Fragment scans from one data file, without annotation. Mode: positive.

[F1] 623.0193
strong (>30%): 214.9715 350.9870 487.0025
medium (5-30%): 151.1203 168.1822 198.9977 213.9637 236.8208 238.1353 296.6795 343.1405 356.3147 369.1418 422.4082 491.0972 515.2947 609.0363 623.0185

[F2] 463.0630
strong (>30%): 159.0054 327.0465 463.0625
medium (5-30%): 173.0209 295.0205 313.0311
weak (<5%): 107.1421 107.9107 128.1081 138.8282 214.7749 259.8458 309.0366 339.9687 357.3187 369.2234 421.6729 425.9362

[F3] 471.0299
strong (>30%): 198.9977 335.0130 471.0286
weak (<5%): 127.1354 185.7911 193.0783 282.9895 312.6698 334.0049 334.1599 369.4441 385.4631 388.6731 389.0701 396.0362 442.8808 444.3089 457.0000

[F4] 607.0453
strong (>30%): 335.0130 471.0288 607.0449
medium (5-30%): 109.0810 146.0685 165.1185 179.8351 238.2737 246.8913 258.9410 279.9493 397.9211 463.6596 466.9738 470.0211 470.0759 522.9194 561.0309

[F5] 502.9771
strong (>30%): 366.9606 502.9762
medium (5-30%): 135.9259 163.9126 203.0104 220.8525 230.9455 233.7330 249.1209 286.2146 292.7928 366.0056 375.4381 402.0557 450.5114 455.2655 472.6838 491.1253

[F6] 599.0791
strong (>30%): 463.0623 599.0781
medium (5-30%): 154.8857 159.0055 286.7339 313.0311 326.0383 327.0466 344.3954 374.0620 401.0944 411.1495 449.0467 511.5958 518.7373 576.9347 577.4084 590.9345

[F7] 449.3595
strong (>30%): 159.0055 313.0312
medium (5-30%): 177.0159 295.0208 449.3588
weak (<5%): 119.0227 160.0088 176.0080 178.0075 247.8683 261.2835 263.9626 314.0344 352.8766 354.2843 358.1119 363.1903 366.9994

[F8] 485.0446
strong (>30%): 198.9976 335.0130 349.0285 485.0442
medium (5-30%): 117.0231 121.8837 183.0948 213.0127 226.8695 247.0409 319.6807 330.9674 342.7341 348.9710 357.7809 420.8796 426.8680 447.2334

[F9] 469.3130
strong (>30%): 469.3125
medium (5-30%): 197.9897 326.1024 332.9971 334.0051 443.7363 461.8588
weak (<5%): 247.1207 290.2847 298.7428 311.2339 377.7752 413.0841 416.0541 419.9351 424.3416 432.8564 464.4635

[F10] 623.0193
strong (>30%): 350.9869 487.0027 623.0186
medium (5-30%): 238.1448
weak (<5%): 121.8522 214.9717 252.2782 253.9086 291.7342 338.0920 409.8376 461.9889 488.8215 492.5514 508.6031 520.5436 572.4622 585.2173

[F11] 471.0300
strong (>30%): 335.0131 471.0288
medium (5-30%): 198.9976 336.0163
weak (<5%): 178.9041 189.9189 199.8192 230.8454 276.0132 296.2486 304.8022 314.7863 343.8210 369.8941 383.0497 388.3879 448.8674 466.2453

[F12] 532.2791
strong (>30%): 104.1077 532.2784
medium (5-30%): 146.9821 162.9558 432.7054 447.0914 473.2054 473.2260
weak (<5%): 156.0019 163.2097 207.2103 222.9817 273.8654 383.9920 391.9565 428.9321 438.2487 473.1875

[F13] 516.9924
strong (>30%): 104.1076 146.9820 457.2312
medium (5-30%): 311.2570 380.9762 458.2344 516.9915
weak (<5%): 112.0810 195.0026 217.8501 230.9453 270.1314 297.1960 323.1977 326.1821 366.9608 417.2920 491.1226

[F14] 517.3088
strong (>30%): 104.1077 457.2313 517.3081
medium (5-30%): 146.9821 182.1475 216.2041 274.2751 377.8740 380.9765 390.2231 400.3635 421.7198 438.1830 477.2142 492.5716 497.0013 501.5220 505.2390

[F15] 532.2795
strong (>30%): 104.1077 473.2054 532.2789
medium (5-30%): 108.0500 123.8593 162.9559 313.0830 316.2666 330.7341 345.9784 371.8833 444.2703 446.6610 473.2262 508.5967 521.6769 521.9863 522.6790

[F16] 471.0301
strong (>30%): 198.9978 335.0132 471.0289
medium (5-30%): 162.1666 210.9944 239.1850 247.7934 257.8398 309.6693 315.1106 336.0169 342.3154 373.0005 427.0925 432.3617 435.6811 443.8450
weak (<5%): 128.1584

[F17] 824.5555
strong (>30%): 101.9806 139.0676 151.8565 234.8685 237.2646 237.2686 245.2175 268.1938 334.4014 408.0069 415.8772 425.1462 491.0562 547.4707 583.9919 757.8257 765.4811 801.9036

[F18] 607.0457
strong (>30%): 198.9979 335.0133 471.0291 607.0449
weak (<5%): 173.8725 177.9174 212.2185 257.8686 289.0618 334.0053 334.6584 359.1366 366.2195 470.0208 496.2302 513.7675 554.5977 594.0203

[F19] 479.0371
strong (>30%): 102.8815 102.9484 167.9594 174.1942 206.0548 226.8018 273.7891 287.9967 300.8791 330.0106 333.9026 397.8024 400.1774 409.2465 419.2545 425.0694 449.1051 453.5283

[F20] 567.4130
strong (>30%): 295.0206 431.0360
medium (5-30%): 102.8708 111.0056 111.1350 144.1485 156.8251 159.0055 208.8171 228.7457 248.0102 280.1431 285.0335 339.3907 398.4069 432.0395 488.5479 559.1734

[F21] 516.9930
strong (>30%): 104.1076 146.9821 457.2317 516.9924
medium (5-30%): 110.9437 146.8401 218.1004 237.1216 274.8005 311.2575 366.9607 380.9766 392.6640 395.6928 410.7396 458.2347 459.5089 510.0703

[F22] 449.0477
strong (>30%): 313.0312 449.0471
medium (5-30%): 159.0056 295.0209
weak (<5%): 110.0457 119.0394 148.0843 177.0161 178.8114 250.3074 268.2148 300.0281 303.7587 311.9981 337.6896 347.8029 356.3518 365.7253

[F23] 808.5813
strong (>30%): 808.5804
medium (5-30%): 107.0094 114.0635 146.9820 186.8191 218.8931 237.2628 237.2664 392.1129 548.9243 592.4376 625.5146 670.3275 717.7399 749.5054 750.4852 781.7927 799.2835

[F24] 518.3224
strong (>30%): 104.1076 459.2469 518.3203
medium (5-30%): 146.9821 266.1092 313.2729 320.7290 420.1542 458.2346
weak (<5%): 191.8313 303.0373 318.3801 359.9740 381.9795 482.7160 486.9283 508.4728 515.4202

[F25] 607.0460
strong (>30%): 335.0132 471.0291 607.0452
medium (5-30%): 198.9978 238.2623 238.2651 253.8141 254.2376 294.9078 299.1973 392.7021 435.9001 457.9867 510.8958 525.4547 527.6229 570.3694 570.8398

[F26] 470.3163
strong (>30%): 335.0128 470.3157
medium (5-30%): 197.9898 198.9977
weak (<5%): 154.0312 196.7975 224.0670 232.1130 264.9519 293.9489 301.1003 322.0164 343.2663 364.3759 394.3122 399.8412 435.1022 463.7399

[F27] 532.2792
strong (>30%): 104.1077 473.2055 532.2789
medium (5-30%): 148.9801 159.8240 175.7885 201.8387 233.7889 260.8921 269.1678 314.6654 347.2927 350.2011 370.8681 374.3632 436.8376 491.1592
weak (<5%): 445.0868

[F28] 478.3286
strong (>30%): 478.3281
medium (5-30%): 102.0739 102.0792 186.2284 206.0553 209.2020 219.2028 241.7528 336.8154 337.3879 354.3204 378.2945 447.9503 453.6735
weak (<5%): 102.9760 105.9158 205.9553 264.0779

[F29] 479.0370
strong (>30%): 106.1061 125.0003 144.8358 146.9820 176.0206 184.9616 203.9403 250.2078 251.1485 289.9262 328.7440 348.3763 397.2035 419.2550 420.2581 432.3945 448.9420 476.9134

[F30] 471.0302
strong (>30%): 198.9978 335.0132 471.0289
weak (<5%): 100.0237 122.1477 131.0708 158.8919 170.1122 176.8889 176.9594 185.0677 187.8068 197.9899 202.1168 329.8746 400.1973 402.3707 451.3022

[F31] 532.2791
strong (>30%): 104.1076 473.2054 532.2785
medium (5-30%): 155.1333 174.0855 234.9052 272.7287 274.1916 293.2120 322.1305 323.3582 332.8546 346.0896 347.2388 362.7951 382.9713 397.7387 491.1716

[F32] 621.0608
strong (>30%): 485.0446 621.0599
medium (5-30%): 193.9859 194.8883 198.9978 231.9354 238.1734 242.2942 335.0129 349.0286 375.3743 414.9044 417.2468 425.5070 489.7549 512.4790 573.8419 607.4966

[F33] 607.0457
strong (>30%): 335.0131 471.0287 607.0447
medium (5-30%): 155.9734 183.0476 189.1911 198.9976 208.8110 238.2711 295.1990 370.0876 451.9987 463.8729 470.0207
weak (<5%): 106.9645 176.8544 182.9181 423.7314

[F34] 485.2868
strong (>30%): 198.9976 335.0131 349.0286 485.2863
medium (5-30%): 108.0846 134.0762 145.9584 190.1884 209.7946 213.0134 313.0537 346.4203 351.0923 362.8284 397.3805 441.2964 453.7163 463.9568

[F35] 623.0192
strong (>30%): 350.9870 487.0031 623.0186
medium (5-30%): 140.0686 161.0877 214.9716 221.0971 227.9219 238.1404 278.9274 351.9902 364.9096 398.7080 438.4167 472.0318 486.0481 560.8456 571.1165

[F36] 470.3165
strong (>30%): 198.9978 335.0130 470.3160
medium (5-30%): 197.9899 334.0052
weak (<5%): 196.7890 264.9814 265.2495 324.1592 339.4085 346.7479 356.1826 368.9731 414.0780 424.0988 433.8415 438.2554 461.8053

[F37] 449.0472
strong (>30%): 159.0055 313.0312 449.0469
medium (5-30%): 152.0856 196.7883 227.2000 294.1314 295.0211 311.9678 346.6938 355.2137 361.2482 363.0630 364.9493 388.8540 395.1142 414.0607 434.4437

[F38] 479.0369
strong (>30%): 479.0367
medium (5-30%): 132.0198 159.0194 175.0424 206.0552 207.2265 209.8196 226.1084 230.1150 267.9467 327.9971 336.7832 392.1785 439.3901 449.0896 456.2537 457.8667 462.9211

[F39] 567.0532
strong (>30%): 431.0366 567.0527
medium (5-30%): 159.0055 295.0208
weak (<5%): 117.8803 180.9540 183.2191 210.2187 250.8122 253.7713 276.7264 290.9406 329.9002 376.3040 431.8615 440.2010 515.5240 552.0425

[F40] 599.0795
strong (>30%): 159.0056 327.0469 463.0623 599.0786
medium (5-30%): 126.9846 173.0210 190.8476 234.1791 251.7405 297.1489 300.1549 313.0312 329.3609 394.4265 408.3063 570.4563 576.9558 591.9049

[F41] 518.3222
strong (>30%): 104.1077 459.2473 518.3203
medium (5-30%): 103.1301 103.8946 125.0566 212.8471 250.8873 274.8365 303.9565 316.0309 323.3153 399.0076 411.3646 449.8681 455.2267 458.2354 503.2905

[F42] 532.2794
strong (>30%): 473.2057 532.2789
medium (5-30%): 104.1077 161.0671 162.9558 517.1653
weak (<5%): 119.0479 156.0564 201.8578 217.0159 223.1532 266.7263 286.7259 302.9475 341.3793 349.3398 378.6607 452.3099

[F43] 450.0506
strong (>30%): 159.0056 313.0312
medium (5-30%): 177.0159 295.0208 314.0344 450.0504
weak (<5%): 107.9205 151.0654 160.0090 179.9452 227.2380 249.1656 268.2782 292.6781 296.0240 302.0305 360.8881 411.3637

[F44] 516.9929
strong (>30%): 104.1077 146.9821 230.9455 457.2315
medium (5-30%): 116.0596 148.8620 216.2538 311.2574 312.2602 340.0655 351.3427 366.9608 380.9765 385.2386 387.0906 443.0665 443.1396 458.2345

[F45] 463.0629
strong (>30%): 463.0624
medium (5-30%): 159.0055 173.0210 327.0465
weak (<5%): 105.0630 134.1160 134.9074 164.8075 165.9136 237.8016 276.1474 309.0363 313.0311 330.3206 354.7779 381.3518 401.4104 405.9590

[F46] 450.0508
strong (>30%): 159.0054 295.0207 313.0312
medium (5-30%): 160.0087 177.0159 296.0240 314.0345 450.0501
weak (<5%): 118.8392 128.9271 156.1378 258.0065 285.7887 333.3015 392.3880 436.3558 437.6782 444.4454

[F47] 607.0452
strong (>30%): 335.0136 471.0294 607.0452
medium (5-30%): 108.9524 115.9248 198.9981 204.9562 238.2481 280.3140 321.1949 359.1207 387.0605 391.7286 489.0279 501.1670 505.8898 554.4638 587.1664

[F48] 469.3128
strong (>30%): 469.3121
medium (5-30%): 197.9898
weak (<5%): 149.1276 157.1934 182.8797 183.9948 273.2704 282.9155 292.7975 319.0573 334.0047 334.0264 334.1978 341.8930 349.9294 372.4342 387.1014 432.1837

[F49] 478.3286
strong (>30%): 478.3279
medium (5-30%): 206.0551
weak (<5%): 100.0114 126.1194 128.1306 134.8762 140.8636 154.8893 162.0045 197.0255 209.0040 210.1101 260.0431 340.1349 391.2330 416.8445 460.8763

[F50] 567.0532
strong (>30%): 431.0367 567.0525
medium (5-30%): 110.9965 241.0763 290.1695 295.0210 398.9374 415.2428 454.9954 477.8238
weak (<5%): 197.9112 240.3018 391.9263 451.7814 456.1298 465.1114 476.6732 549.1850

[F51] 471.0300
strong (>30%): 198.9977 335.0130 471.0286
medium (5-30%): 197.9899
weak (<5%): 124.0697 126.0143 173.9879 200.0011 203.0788 214.9564 235.2220 295.0784 333.3405 336.0165 351.2250 371.8104 406.4477 424.2018

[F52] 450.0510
strong (>30%): 159.0055 313.0314
medium (5-30%): 115.1441 117.0551 153.0484 160.0089 160.1988 177.0160 178.0194 196.1543 265.0897 314.0352 327.0599 343.9836 383.9761 388.9394 404.0988 430.3885

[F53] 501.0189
strong (>30%): 214.9715 350.9868 365.0025 501.0182
medium (5-30%): 133.9319 174.8100 188.2021 192.2263 225.2796 228.9872 233.9956 241.0665 281.0679 389.9095 402.7161 441.6682 485.0128 491.1345

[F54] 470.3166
strong (>30%): 335.0132 470.3162
medium (5-30%): 142.1406 150.1878 198.9977 210.1260 217.0258 229.1508 256.0292 285.1996 289.8265 299.6999 325.2286 347.7343 367.6691 380.0290 385.3854 421.0141

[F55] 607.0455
strong (>30%): 198.9977 335.0130 471.0285 607.0447
medium (5-30%): 135.9189 197.9898 234.2901 238.2534 255.8980 334.0054 337.9439 346.8580 386.9333 391.2435 391.3497 444.2784 489.0264 533.7861

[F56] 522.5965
strong (>30%): 522.5959
medium (5-30%): 123.0778 129.8389 138.1292 143.8905 150.0597 173.0115 184.0734 205.8237 248.1440 257.7870 297.7469 304.6943 375.2060 399.2408 453.1892 457.2635 491.1603

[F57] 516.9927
strong (>30%): 104.1077 146.9823 457.2319
medium (5-30%): 140.0410 151.0007 177.9317 198.9952 209.2198 246.2589 260.0335 311.2575 349.9292 380.9763 442.4357 458.2350 481.6673 506.5787 509.1711

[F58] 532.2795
strong (>30%): 104.1078 473.2054 532.2792
medium (5-30%): 101.1294 121.0937 176.9857 219.9717 231.8147 243.0906 251.7343 270.9222 280.2213 356.9954 422.1146 449.2436 473.2262 491.1361 493.0220

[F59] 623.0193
strong (>30%): 350.9870 487.0027 623.0186
medium (5-30%): 404.9308 488.0062 511.4813
weak (<5%): 105.8632 159.8049 189.1283 282.2045 301.0480 342.1239 448.3585 460.7859 468.3654 494.9066 528.0049 549.8311

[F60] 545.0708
strong (>30%): 104.1076 106.0005 120.9173 272.8969 300.1613 408.1914 409.0544 417.7826 437.4653 449.1392 455.3612 457.2277 457.2699 462.8080 485.2615 488.7773 511.9766 545.0710

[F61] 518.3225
strong (>30%): 104.1077 459.2469 518.3203
medium (5-30%): 105.1110 146.9821 262.2524 458.2346
weak (<5%): 248.9786 256.2877 274.7173 296.0184 312.2604 347.0960 413.8362 415.8860 476.6953 488.8727 489.2481

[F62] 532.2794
strong (>30%): 104.1076 532.2786
medium (5-30%): 162.9558 306.6773 351.7201 357.6993 388.8200 389.7255 410.8075 455.2025 457.2363 466.4964 470.6768 473.2052 480.4182 488.7838 498.7225 510.7405

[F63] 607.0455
strong (>30%): 198.9978 335.0132 471.0288 607.0439
medium (5-30%): 169.9810 197.9900 198.9150 238.2625 251.1387 271.9475 314.1269 328.3252 376.1099 386.7758 417.7689 452.1133 455.0004 561.9376

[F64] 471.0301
strong (>30%): 198.9978 335.0133 471.0289
medium (5-30%): 197.9899 334.0056
weak (<5%): 142.9485 149.1905 197.9881 200.0014 266.9171 267.8672 270.8727 334.0633 336.0167 336.9356 386.8730 443.9878 454.0242

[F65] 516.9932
strong (>30%): 104.1077 457.2315
medium (5-30%): 135.1180 146.9821 172.2070 238.9203 262.7603 278.7856 310.3029 354.3286 377.3536 387.6679 390.3589 415.8523 426.8596 448.6658 495.4413 516.9924

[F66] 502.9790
strong (>30%): 366.9610 502.9769
medium (5-30%): 230.9454 253.0280 293.2578 330.3331 361.4204 384.1476 443.2529 461.2275 490.9503 496.3078
weak (<5%): 127.9557 244.0482 280.2299 318.9423 486.9252 495.7649

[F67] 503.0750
strong (>30%): 230.9455 366.9606
medium (5-30%): 114.8495 129.0471 132.0149 134.9906 187.9839 241.9101 266.9621 303.9386 360.1414 360.7702 403.9897 412.0333 415.2449 439.0670 443.2521 458.6629

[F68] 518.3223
strong (>30%): 104.1077 459.2471 518.3203
medium (5-30%): 146.9821 460.2499
weak (<5%): 105.0494 147.8759 179.2279 184.0732 234.1399 307.0300 314.2136 329.9174 344.8743 345.6794 459.2260 474.5093 506.2503

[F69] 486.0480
strong (>30%): 198.9978 214.9715 349.0285 350.9870
medium (5-30%): 114.8640 149.0745 193.9709 200.0011 213.0133 213.9638 306.1291 327.7410 336.9868 350.0319 382.6992 444.1507 467.7493 486.0475

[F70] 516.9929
strong (>30%): 104.1077 457.2318
medium (5-30%): 146.9821 311.2578 380.9767 458.2347 516.9921
weak (<5%): 210.0488 214.8588 234.9600 256.1877 264.3325 304.8431 312.2608 360.1855 445.2063 485.4673 491.2102

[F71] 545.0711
strong (>30%): 104.1077 273.0389 409.0546 485.2628 486.2661
medium (5-30%): 136.9521 181.9754 236.7989 246.3073 276.3478 301.9999 379.8489 382.8663 397.1354 408.9017 472.4607 492.3274 533.5950

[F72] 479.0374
strong (>30%): 206.0553
medium (5-30%): 114.0908 135.0104 177.7826 210.8210 273.1837 293.3265 310.7540 339.8698 341.3939 344.8594 356.2878 376.0054 404.1989 450.9191 467.7867 473.6708 479.0350

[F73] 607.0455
strong (>30%): 335.0131 471.0288 607.0447
medium (5-30%): 198.9978 238.2664
weak (<5%): 111.8911 161.9823 267.0110 356.9878 375.3042 390.8054 406.4242 417.8042 451.0085 456.0228 464.2673 509.4626 588.1967

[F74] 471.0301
strong (>30%): 198.9979 335.0132
medium (5-30%): 471.0290
weak (<5%): 114.9074 155.9491 184.0110 197.9901 206.8999 207.8413 230.0896 236.0743 266.8871 293.2724 298.0539 301.2015 384.2183 421.3938 454.8448

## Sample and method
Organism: Bathymodiolus puteoserpentis
Method: AP-MALDI imaging, DHB matrix, positive mode
Title: MetaboLights MTBLS805 - GNPS Spatial metabolomics of in situ, host-microbe interactions (On-tissue MALDI imaging MS/MS assay)
Tags: GNPS Metabolomics MetaboLights
